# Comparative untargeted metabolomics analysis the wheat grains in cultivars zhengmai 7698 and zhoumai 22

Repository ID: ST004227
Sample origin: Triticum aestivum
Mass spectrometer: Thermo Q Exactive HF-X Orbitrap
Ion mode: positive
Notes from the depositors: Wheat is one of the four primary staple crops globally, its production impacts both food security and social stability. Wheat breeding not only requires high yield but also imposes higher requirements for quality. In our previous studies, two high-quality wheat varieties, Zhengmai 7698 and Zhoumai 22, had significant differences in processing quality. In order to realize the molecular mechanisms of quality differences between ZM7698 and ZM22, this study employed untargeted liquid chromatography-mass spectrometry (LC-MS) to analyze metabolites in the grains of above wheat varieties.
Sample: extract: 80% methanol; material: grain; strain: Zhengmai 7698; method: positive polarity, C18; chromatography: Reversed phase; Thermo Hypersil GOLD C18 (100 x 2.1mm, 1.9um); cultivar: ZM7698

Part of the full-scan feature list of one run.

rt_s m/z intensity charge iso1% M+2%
636 531.189 7.7e6 1 21 -
636 457.185 7.1e6 - - -
636 467.387 7.0e6 - - -
636 425.324 6.5e6 1 27 -
636 371.293 4.1e6 - - -
636 130.159 3.5e6 - - -
636 764.564 1.4e7 1 45 -
636 525.173 6.2e6 1 26 -
636 792.550 5.5e6 1 56 -
636 481.386 5.0e6 - - -
636 855.206 4.9e6 - - -
636 485.361 4.4e6 - - -
636 775.533 4.3e6 - - -
637 116.986 2.4e7 - - -
637 573.488 1.0e7 1 44 -
637 736.489 8.8e6 1 43 -
637 767.538 5.1e6 - - -
637 453.371 5.0e6 - - -
637 1106.774 3.7e6 1 65 -
637 409.755 3.7e6 2 54 -
637 1060.639 3.4e6 1 61 -
638 256.264 2.0e7 1 19 -
638 870.523 1.6e7 1 50 -
638 497.280 1.0e7 - - -
638 615.578 7.2e6 1 47 -
638 667.164 6.5e6 - - -
638 597.433 4.9e6 - - -
638 679.518 4.2e6 - - -
638 985.234 4.0e6 1 93 -
638 649.480 3.6e6 - - -
638 519.261 1.5e7 1 34 -
638 685.536 1.2e7 1 45 -
638 449.303 5.4e6 - - -
639 378.289 1.4e7 2 58 -
639 793.669 9.1e6 1 58 -
639 376.341 1.6e7 1 23 -
639 714.507 1.3e7 1 50 -
639 593.598 1.3e7 1 47 -
639 517.273 1.2e7 - - -
639 403.279 1.1e7 - - -
639 427.290 9.7e6 - - -
639 801.578 4.4e6 - - -
640 267.269 2.6e7 - - -
640 629.475 1.7e7 1 42 -
640 299.294 1.5e7 - - -
640 397.272 1.5e7 - - -
640 770.569 1.4e7 1 57 -
640 184.074 1.0e7 - - -
640 459.239 7.6e6 - - -
640 355.251 6.5e6 - - -
640 671.485 6.2e6 1 60 -
640 511.255 5.6e6 - - -
640 249.258 5.5e6 - - -
640 732.554 1.9e7 1 52 -
640 371.317 1.7e7 1 28 -
640 665.497 1.5e7 1 38 -
640 382.277 1.2e7 - - -
640 722.681 1.1e7 1 54 -
640 557.444 8.5e6 2 68 -
640 465.249 7.2e6 - - -
640 533.238 6.6e6 - - -
640 668.619 5.9e6 - - -
641 532.941 1.1e7 2 61 -
641 121.101 8.8e6 - - -
641 685.465 6.6e6 - - -
641 181.159 6.2e6 - - -
641 339.290 4.6e6 - - -
641 139.112 3.4e6 - - -
642 184.170 2.3e7 1 11 -
642 332.322 2.3e7 - - -
642 170.154 1.7e7 - - -
642 332.177 1.3e7 - - -
642 142.123 1.2e7 - - -
642 381.351 9.5e6 - - -
642 109.101 9.4e6 - - -
642 353.787 8.7e6 - - -
642 292.300 8.3e6 - - -
642 237.221 6.7e6 - - -
642 300.963 6.5e6 - - -
642 205.195 5.8e6 - - -
642 195.175 5.7e6 - - -
642 743.463 5.6e6 - - -
642 251.237 5.4e6 - - -
642 742.572 4.8e6 - - -
642 588.908 3.7e6 - - -
642 311.773 3.6e6 - - -
642 658.510 3.5e6 - - -
642 135.117 1.7e7 - - -
642 149.133 1.3e7 - - -
642 333.272 1.2e7 - - -
642 744.663 1.1e7 - - -
642 268.300 1.0e7 - - -
642 114.092 9.0e6 - - -
642 191.180 8.9e6 - - -
642 177.164 7.2e6 - - -
642 508.437 7.0e6 - - -
642 533.381 6.6e6 - - -
642 123.117 6.6e6 - - -
642 219.211 6.5e6 - - -
642 209.190 5.9e6 - - -
642 233.227 5.6e6 - - -
642 111.081 4.9e6 - - -
642 268.272 4.8e6 - - -
642 125.096 4.8e6 - - -
642 718.581 4.1e6 - - -
643 752.571 6.7e6 - - -
643 153.127 5.5e6 - - -
643 107.086 4.7e6 - - -
643 571.220 4.5e6 - - -
643 703.567 4.0e6 - - -
643 156.138 1.4e7 - - -
643 163.148 9.4e6 - - -
643 227.220 7.2e6 - - -
643 409.161 6.6e6 - - -
643 223.206 6.5e6 - - -
643 109.065 6.5e6 - - -
643 213.204 5.6e6 - - -
643 316.320 5.1e6 - - -
644 348.266 1.3e7 - - -
644 221.647 1.3e7 - - -
644 310.344 1.1e7 - - -
644 128.107 1.1e7 - - -
644 468.267 5.1e6 - - -
644 437.193 5.1e6 - - -
644 591.582 5.0e6 - - -
644 193.195 3.4e6 - - -
644 550.387 2.1e7 - - -
644 310.271 1.2e7 - - -
644 380.284 4.9e6 - - -
644 538.520 3.7e6 - - -
644 298.311 3.6e6 - - -
645 116.986 1.9e7 - - -
645 702.601 7.4e6 1 55 -
645 556.530 7.1e6 1 42 -
645 310.416 6.5e6 - - -
645 427.290 5.1e6 - - -
645 745.667 4.6e6 - - -
645 221.653 4.6e6 - - -
645 347.291 1.7e7 - - -
645 410.236 9.9e6 - - -
645 674.290 9.4e6 - - -
645 332.222 7.7e6 - - -
645 332.355 6.9e6 - - -
646 736.609 1.9e7 - - -
646 659.450 1.2e7 - - -
646 535.396 7.7e6 - - -
646 333.326 4.3e6 - - -
646 716.522 1.5e7 - - -
646 551.391 9.9e6 - - -
646 572.369 9.0e6 1 37 -
646 310.408 8.6e6 - - -
646 310.216 4.8e6 - - -
646 333.265 3.9e6 - - -
646 330.683 3.4e6 - - -
647 601.444 2.3e7 1 38 -
647 310.350 8.5e6 - - -
647 310.206 7.9e6 - - -
647 828.473 6.0e6 - - -
647 462.251 5.3e6 - - -
647 481.387 8.5e6 - - -
648 333.277 1.5e7 - - -
648 310.294 1.3e7 - - -
648 902.817 1.0e7 1 62 -
648 737.612 9.6e6 - - -
648 660.454 5.7e6 - - -
648 217.105 3.4e6 - - -
649 739.508 2.8e7 - - -
649 397.347 2.7e7 1 30 -
649 815.528 1.9e7 1 49 -
649 625.382 8.8e6 1 52 -
649 956.667 5.6e6 - - -
649 577.510 4.8e6 - - -
649 835.555 4.4e6 - - -
649 728.632 3.6e6 - - -
649 977.581 5.4e6 1 48 -
650 419.328 2.3e7 1 28 -
650 495.300 2.4e7 1 31 -
650 593.515 8.7e6 1 38 -
650 473.317 6.3e6 1 32 -
650 315.227 6.0e6 - - -
650 413.341 4.8e6 - - -
650 616.578 3.9e6 - - -
650 616.547 3.5e6 - - -
651 413.305 1.3e7 1 33 -
651 657.506 1.2e7 1 47 -
651 683.484 1.0e7 1 48 -
651 449.303 8.3e6 1 40 -
651 805.451 7.6e6 1 46 -
651 994.739 6.7e6 1 63 -
651 353.243 4.7e6 - - -
651 896.461 4.1e6 - - -
651 833.539 3.8e6 1 60 -
651 577.483 3.7e6 - - -
651 617.476 1.1e7 1 39 -
651 608.420 4.5e6 - - -
651 441.373 3.9e6 - - -
653 643.455 1.7e7 1 44 -
653 407.313 1.3e7 1 24 -
653 435.323 9.0e6 1 30 -
653 693.455 6.1e6 1 50 -
